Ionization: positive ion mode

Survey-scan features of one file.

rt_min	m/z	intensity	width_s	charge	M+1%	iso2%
15.92	286.909	3.1e1	3	-	-	-
15.93	476.409	1.5e2	27	-	-	-
15.93	512.403	1.2e2	26	-	-	-
15.93	585.501	1.0e2	7	-	-	-
15.93	627.542	8.0e1	12	-	-	-
15.93	661.623	7.5e1	24	-	-	-
15.93	597.485	7.4e1	11	-	-	-
15.93	486.382	6.6e1	4	-	-	-
15.93	392.307	5.3e1	4	-	-	-
15.93	678.236	4.4e1	18	-	-	-
15.94	662.634	1.3e2	3	-	-	-
15.94	465.406	1.1e2	11	-	-	-
15.94	451.388	9.7e1	6	-	-	-
15.94	514.423	9.6e1	20	-	-	-
15.94	692.657	9.1e1	4	-	-	-
15.94	499.380	7.9e1	7	-	-	-
15.94	596.494	7.8e1	5	-	-	-
15.94	730.534	3.9e1	4	-	-	-
15.94	730.694	3.8e1	9	-	-	-
15.95	497.469	1.4e2	8	-	-	-
15.95	517.429	1.2e2	3	-	-	-
15.95	684.588	1.2e2	9	-	-	-
15.95	676.644	1.1e2	9	-	-	-
15.95	182.966	8.8e1	4	-	-	-
15.95	461.375	8.7e1	8	-	-	-
15.95	528.539	8.3e1	18	-	-	-
15.95	409.345	7.5e1	12	-	-	-
15.95	486.493	7.2e1	10	-	-	-
15.95	659.499	5.0e1	5	-	-	-
15.95	398.365	4.9e1	8	-	-	-
15.95	217.105	4.5e1	13	-	-	-
15.95	470.349	3.6e1	3	-	-	-
15.96	541.539	1.3e2	13	-	-	-
15.96	542.544	9.4e1	3	-	-	-
15.96	666.664	7.1e1	11	-	-	-
15.96	555.453	7.0e1	5	-	-	-
15.96	434.363	7.0e1	13	-	-	-
15.96	352.302	6.6e1	6	-	-	-
15.96	469.350	6.0e1	5	-	-	-
15.96	457.333	5.4e1	4	-	-	-
15.96	686.507	4.9e1	5	-	-	-
15.96	691.670	4.7e1	7	-	-	-
15.96	408.917	4.5e1	6	-	-	-
15.96	371.281	4.0e1	4	-	-	-
15.96	717.540	3.9e1	4	-	-	-
15.97	654.590	9.4e1	4	-	-	-
15.97	657.563	8.9e1	5	-	-	-
15.97	704.682	6.5e1	5	-	-	-
15.97	458.463	4.5e1	9	-	-	-
15.97	467.339	4.1e1	10	-	-	-
15.97	463.385	1.1e2	22	-	-	-
15.97	515.416	9.3e1	7	-	-	-
15.97	443.333	8.8e1	14	-	-	-
15.97	408.355	8.4e1	10	-	-	-
15.97	433.343	7.4e1	7	-	-	-
15.97	641.564	7.0e1	5	-	-	-
15.97	407.326	6.3e1	3	-	-	-
15.97	355.286	5.8e1	15	-	-	-
15.97	368.312	4.8e1	8	-	-	-
15.97	732.706	3.6e1	3	-	-	-
15.97	195.123	3.4e1	9	-	-	-
15.98	555.549	1.3e2	6	-	-	-
15.98	659.613	6.4e1	7	-	-	-
15.98	485.482	5.9e1	4	-	-	-
15.98	716.676	5.7e1	11	-	-	-
15.98	677.667	4.9e1	5	-	-	-
15.99	467.426	1.0e2	7	-	-	-
15.99	439.384	9.4e1	7	-	-	-
15.99	415.295	7.3e1	15	-	-	-
15.99	500.399	6.5e1	6	-	-	-
15.99	313.234	6.0e1	6	-	-	-
15.99	659.488	5.7e1	10	-	-	-
15.99	744.580	4.8e1	5	-	-	-
15.99	458.355	4.3e1	4	-	-	-
15.99	725.567	4.2e1	4	-	-	-
16.00	569.569	1.2e2	20	-	-	-
16.00	502.422	1.2e2	4	-	-	-
16.00	441.361	1.2e2	6	-	-	-
16.00	684.601	1.1e2	5	-	-	-
16.00	456.438	9.4e1	15	-	-	-
16.00	434.358	7.4e1	11	-	-	-
16.00	413.361	4.5e1	4	-	-	-
16.00	408.926	4.2e1	9	-	-	-
16.00	728.681	3.8e1	9	-	-	-
16.01	470.454	1.3e2	4	-	-	-
16.01	559.483	1.2e2	20	-	-	-
16.01	465.396	1.2e2	4	-	-	-
16.01	473.357	1.0e2	4	-	-	-
16.01	640.553	9.4e1	7	-	-	-
16.01	675.635	6.4e1	10	-	-	-
16.01	718.697	5.9e1	10	-	-	-
16.01	472.473	5.7e1	19	-	-	-
16.01	689.657	5.2e1	6	-	-	-
16.01	420.346	5.1e1	19	-	-	-
16.01	569.457	5.0e1	4	-	-	-
16.01	141.959	4.3e1	6	-	-	-
16.01	577.367	3.3e1	4	-	-	-
16.02	621.595	1.3e2	7	-	-	-
16.02	702.526	1.3e2	12	1	62	-
16.02	658.496	1.3e2	13	-	-	-
16.02	690.666	8.3e1	8	-	-	-
16.02	692.677	8.0e1	7	-	-	-
16.02	726.628	7.3e1	9	-	-	-
16.02	638.539	7.0e1	5	-	-	-
16.02	920.674	4.6e1	5	-	-	-
16.02	557.583	3.2e1	4	-	-	-
16.02	505.439	1.3e2	21	-	-	-
16.02	485.374	1.1e2	11	-	-	-
16.02	503.410	1.1e2	3	-	-	-
16.02	357.259	1.1e2	9	-	-	-
16.02	643.552	1.0e2	4	-	-	-
16.02	397.336	7.1e1	11	-	-	-
16.02	541.433	6.9e1	10	-	-	-
16.02	394.343	6.8e1	18	-	-	-
16.02	389.284	4.3e1	9	-	-	-
16.02	375.272	3.5e1	5	-	-	-
16.03	543.444	1.3e2	12	-	-	-
16.03	626.556	1.2e2	2	-	-	-
16.03	663.631	7.3e1	6	-	-	-
16.03	555.443	6.8e1	3	-	-	-
16.03	392.306	4.8e1	4	-	-	-
16.03	610.172	3.7e1	4	-	-	-
16.04	619.576	1.3e2	44	-	-	-
16.04	436.382	1.1e2	6	-	-	-
16.04	502.430	1.0e2	4	-	-	-
16.04	627.545	8.3e1	9	-	-	-
16.04	528.546	7.2e1	6	-	-	-
16.04	712.614	7.1e1	4	-	-	-
16.04	688.501	5.0e1	5	-	-	-
16.05	595.583	1.5e2	9	-	-	-
16.05	424.365	1.5e2	53	-	-	-
16.05	475.389	9.8e1	34	-	-	-
16.05	655.558	8.2e1	12	-	-	-
16.05	682.612	8.0e1	5	-	-	-
16.05	514.514	7.4e1	5	-	-	-
16.05	704.670	6.8e1	10	-	-	-
16.05	639.538	5.4e1	4	-	-	-
16.06	658.610	1.1e2	12	-	-	-
16.06	674.625	1.1e2	2	-	-	-
16.06	652.653	1.1e2	14	-	-	-
16.06	146.983	8.2e1	55	-	-	-
16.06	542.551	8.1e1	10	-	-	-
16.06	433.341	7.7e1	27	-	-	-
16.06	411.357	7.6e1	6	-	-	-
16.06	429.307	6.5e1	9	-	-	-
16.06	710.620	6.1e1	7	-	-	-
16.06	707.474	5.4e1	15	-	-	-
16.06	382.335	5.2e1	15	-	-	-
16.07	650.634	1.5e2	11	1	52	-
16.07	493.437	1.3e2	38	-	-	-
16.07	617.564	1.3e2	36	-	-	-
16.07	426.387	1.3e2	14	-	-	-
16.07	470.460	1.2e2	11	-	-	-
16.07	465.406	1.1e2	5	-	-	-
16.07	463.392	1.0e2	8	-	-	-
16.07	182.968	8.3e1	6	-	-	-
16.07	556.569	7.9e1	12	-	-	-
16.07	377.293	7.7e1	10	-	-	-
16.07	471.356	6.5e1	7	-	-	-
16.07	428.409	5.7e1	10	-	-	-
16.07	706.706	5.0e1	6	-	-	-
16.07	426.392	1.2e2	5	-	-	-
16.07	497.473	1.2e2	11	-	-	-
16.07	672.610	1.1e2	4	1	58	-
16.07	437.370	9.7e1	9	-	-	-
16.07	649.620	9.7e1	17	-	-	-
16.07	659.604	7.0e1	7	-	-	-
16.07	102.087	4.7e1	7	-	-	-
16.08	678.651	1.0e2	7	-	-	-
16.08	645.593	9.9e1	10	-	-	-
16.08	408.353	8.4e1	18	-	-	-
16.08	540.429	8.2e1	13	-	-	-
16.08	474.396	7.8e1	4	-	-	-
16.08	663.641	7.2e1	5	-	-	-
16.08	582.477	6.3e1	5	-	-	-
16.08	365.279	6.0e1	5	-	-	-
16.09	423.352	1.2e2	9	-	-	-
16.09	557.456	1.1e2	11	-	-	-
16.09	585.491	1.1e2	7	-	-	-
16.09	654.583	9.5e1	6	-	-	-
16.09	182.965	8.0e1	7	-	-	-
16.09	439.390	7.8e1	6	-	-	-
16.09	486.387	7.5e1	15	-	-	-
16.09	703.521	7.3e1	5	-	-	-
16.09	397.328	6.8e1	7	-	-	-
16.09	575.404	5.7e1	8	-	-	-
16.09	472.371	5.5e1	8	-	-	-
16.10	668.599	9.4e1	7	-	-	-
16.10	652.555	6.6e1	6	-	-	-
16.10	149.025	5.8e1	33	-	-	-
16.10	689.651	5.1e1	4	-	-	-
16.10	834.598	3.5e1	4	-	-	-
16.10	403.293	3.5e1	4	-	-	-
16.11	609.593	1.3e2	14	-	-	-
16.11	573.508	8.8e1	8	-	-	-
16.11	686.636	8.7e1	19	-	-	-
16.11	659.506	7.0e1	4	-	-	-
16.11	412.373	6.5e1	21	-	-	-
16.11	273.166	6.4e1	6	-	-	-
16.11	724.652	5.8e1	5	-	-	-
